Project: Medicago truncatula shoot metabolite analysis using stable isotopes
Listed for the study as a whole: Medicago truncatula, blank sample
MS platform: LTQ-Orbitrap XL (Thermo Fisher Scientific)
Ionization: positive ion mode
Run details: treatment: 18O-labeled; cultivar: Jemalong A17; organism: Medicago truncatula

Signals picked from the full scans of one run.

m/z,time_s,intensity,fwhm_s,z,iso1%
532.715,325,1.9e5,7,-,-
500.767,325,1.9e5,7,-,-
668.690,325,1.9e5,6,-,-
264.856,325,1.5e5,7,-,-
752.651,325,1.5e5,6,-,-
652.716,325,1.5e5,7,-,-
616.676,325,1.3e5,6,-,-
768.625,325,1.2e5,6,-,-
736.677,325,1.2e5,6,-,-
820.639,325,1.2e5,6,-,-
450.752,325,1.1e5,7,-,-
568.754,325,1.0e5,6,-,-
296.804,327,2.2e5,6,-,-
684.664,327,1.9e5,6,-,-
380.766,327,1.5e5,7,-,-
836.613,327,1.3e5,6,-,-
1034.619,327,1.1e5,16,-,-
139.098,327,1.0e5,10,-,-
326.887,328,7.1e5,19,-,-
562.798,328,5.5e5,18,1,9
966.632,328,2.4e5,16,1,26
1050.593,328,1.8e5,15,-,-
884.668,328,1.4e5,15,-,-
800.707,328,1.3e5,16,-,-
328.885,328,1.1e5,18,-,-
174.938,330,6.5e5,18,-,-
814.682,330,6.0e5,15,1,16
646.759,330,5.9e5,16,1,9
730.721,330,5.6e5,16,1,11
982.606,330,3.8e5,12,1,25
201.089,330,3.4e5,30,-,-
798.708,330,3.2e5,16,-,-
882.670,330,2.9e5,15,-,-
412.847,330,2.3e5,18,-,-
108.949,330,2.0e5,18,-,-
1052.591,330,1.5e5,12,-,-
950.658,330,1.4e5,16,-,-
838.643,330,1.2e5,9,-,-
822.669,330,1.2e5,9,-,-
738.708,330,1.2e5,10,-,-
907.630,330,1.2e5,9,1,59
781.688,330,1.2e5,7,-,-
780.688,330,1.1e5,9,-,-
670.721,330,1.1e5,9,-,-
864.650,330,1.1e5,12,-,-
705.713,330,1.1e5,9,-,-
1134.555,330,1.1e5,13,-,-
1152.527,330,1.0e5,9,-,-
898.644,331,4.4e5,15,1,25
429.241,331,2.8e5,27,-,-
1066.567,331,2.4e5,10,1,34
1082.541,331,2.1e5,12,-,-
797.662,331,2.1e5,9,1,53
805.649,331,2.0e5,9,1,63
712.701,331,2.0e5,7,-,-
796.663,331,1.8e5,9,-,-
881.624,331,1.7e5,9,1,59
789.675,331,1.6e5,9,1,50
713.700,331,1.6e5,9,1,45
788.676,331,1.5e5,9,-,-
290.852,331,1.5e5,9,-,-
923.604,331,1.4e5,9,-,-
865.649,331,1.4e5,9,1,45
823.668,331,1.3e5,7,1,39
206.889,331,1.3e5,10,-,-
353.979,331,1.3e5,18,-,-
873.636,331,1.3e5,9,1,60
1150.528,331,1.3e5,9,-,-
872.638,331,1.2e5,10,-,-
367.964,331,1.2e5,19,-,-
682.703,331,1.2e5,10,-,-
598.742,331,1.2e5,12,-,-
918.614,331,1.2e5,10,-,-
152.956,331,1.1e5,18,-,-
704.714,331,1.1e5,10,-,-
949.611,331,1.1e5,7,1,70
834.652,331,1.0e5,12,-,-
965.585,331,1.0e5,7,-,-
514.781,331,1.0e5,13,-,-
914.618,333,5.8e5,12,1,28
998.580,333,4.1e5,12,1,33
1084.539,333,2.1e5,10,-,-
720.688,333,2.0e5,7,-,-
755.681,333,1.8e5,9,1,53
839.643,333,1.8e5,9,1,66
771.655,333,1.7e5,7,1,58
804.650,333,1.7e5,7,-,-
721.687,333,1.5e5,9,1,53
687.694,333,1.5e5,7,-,-
754.682,333,1.5e5,12,-,-
855.616,333,1.5e5,6,-,-
446.793,333,1.4e5,12,-,-
766.665,333,1.3e5,12,-,-
880.624,333,1.2e5,7,-,-
603.875,333,1.1e5,18,-,-
850.626,333,1.1e5,12,-,-
671.719,333,1.1e5,10,-,-
362.831,333,1.1e5,10,-,-
957.598,333,1.1e5,9,1,96
930.592,334,5.9e5,9,1,28
862.604,334,5.0e5,9,1,28
946.566,334,3.3e5,7,-,-
1014.554,334,3.2e5,9,1,26
948.564,334,2.7e5,9,-,-
712.653,334,2.3e5,9,-,-
619.849,334,2.2e5,12,-,-
530.754,334,2.1e5,12,-,-
1100.513,334,1.9e5,9,-,-
535.887,334,1.9e5,10,-,-
813.636,334,1.8e5,9,1,55
1032.526,334,1.8e5,7,-,-
1098.515,334,1.8e5,9,-,-
728.675,334,1.7e5,6,-,-
897.598,334,1.6e5,4,-,-
703.810,334,1.6e5,7,-,-
698.677,334,1.6e5,10,-,-
770.656,334,1.5e5,7,-,-
856.616,334,1.4e5,6,-,-
729.674,334,1.4e5,9,1,70
866.600,334,1.4e5,7,-,-
451.925,334,1.4e5,19,-,-
782.639,334,1.4e5,9,-,-
812.637,334,1.3e5,7,-,-
922.605,334,1.2e5,7,-,-
889.610,334,1.2e5,7,-,-
821.623,334,1.2e5,9,-,-
1018.550,334,1.1e5,7,-,-
973.572,334,1.1e5,7,-,-
637.820,334,1.1e5,9,-,-
890.610,334,1.1e5,7,-,-
437.941,334,1.1e5,10,-,-
278.870,334,1.1e5,13,-,-
628.692,335,4.1e5,7,-,-
710.655,335,4.1e5,9,-,-
383.938,335,3.2e5,10,-,-
467.900,335,3.2e5,9,-,-
299.976,335,3.1e5,12,-,-
635.822,335,3.1e5,7,-,-
294.844,335,3.1e5,10,-,-
794.617,335,3.0e5,7,-,-
551.861,335,2.7e5,10,-,-
216.015,335,2.7e5,15,-,-
878.578,335,2.5e5,6,-,-
651.796,335,2.4e5,6,-,-
546.728,335,2.1e5,9,-,-
1030.527,335,1.9e5,7,-,-
462.767,335,1.8e5,9,-,-
285.992,335,1.7e5,10,-,-
787.772,335,1.5e5,7,-,-
614.716,335,1.5e5,10,-,-
719.784,335,1.4e5,7,-,-
803.746,335,1.4e5,6,-,-
210.882,335,1.2e5,13,-,-
369.953,335,1.2e5,9,-,-
962.540,335,1.1e5,4,-,-
126.921,335,1.1e5,13,-,-
399.912,337,4.1e5,6,-,-
483.873,337,3.3e5,6,-,-
567.835,337,2.5e5,6,-,-
168.930,337,1.8e5,13,-,-
317.948,337,1.7e5,6,-,-
178.059,337,1.3e5,27,-,-
569.833,337,1.2e5,6,-,-
401.910,337,1.2e5,6,-,-
214.850,338,5.1e5,4,-,-
215.054,338,4.5e5,6,-,-
253.010,338,3.6e5,6,-,-
319.018,340,5.5e5,6,-,-
188.176,340,5.1e5,7,-,-
336.990,340,4.0e5,6,-,-
295.078,340,1.8e5,6,-,-
116.071,341,5.8e5,7,-,-
130.098,341,5.3e5,6,-,-
158.092,341,5.3e5,7,-,-
175.108,341,4.4e5,7,-,-
175.129,341,4.3e5,7,-,-
175.100,341,3.8e5,6,-,-
577.191,341,1.8e5,9,-,-
110.071,344,1.5e5,12,-,-
577.250,344,1.2e5,16,-,-
567.177,346,5.6e5,5,-,-
106.050,346,5.1e5,8,-,-
548.200,346,4.2e5,6,-,-
909.347,346,3.3e5,8,-,-
435.124,346,2.9e5,5,-,-
133.036,346,2.5e5,9,-,-
577.130,346,2.5e5,11,-,-
577.160,346,1.8e5,9,-,-
577.094,346,1.7e5,15,-,-
597.188,346,1.7e5,9,-,-
577.080,346,1.6e5,19,-,-
473.122,346,1.5e5,9,-,-
133.095,346,1.4e5,11,-,-
133.117,346,1.1e5,11,-,-
925.885,347,7.1e5,8,1,52
776.291,347,6.3e5,9,1,44
1014.421,347,5.7e5,6,-,-
200.180,347,3.0e5,17,-,-
1101.454,347,2.6e5,6,-,-
1046.077,347,2.6e5,6,-,-
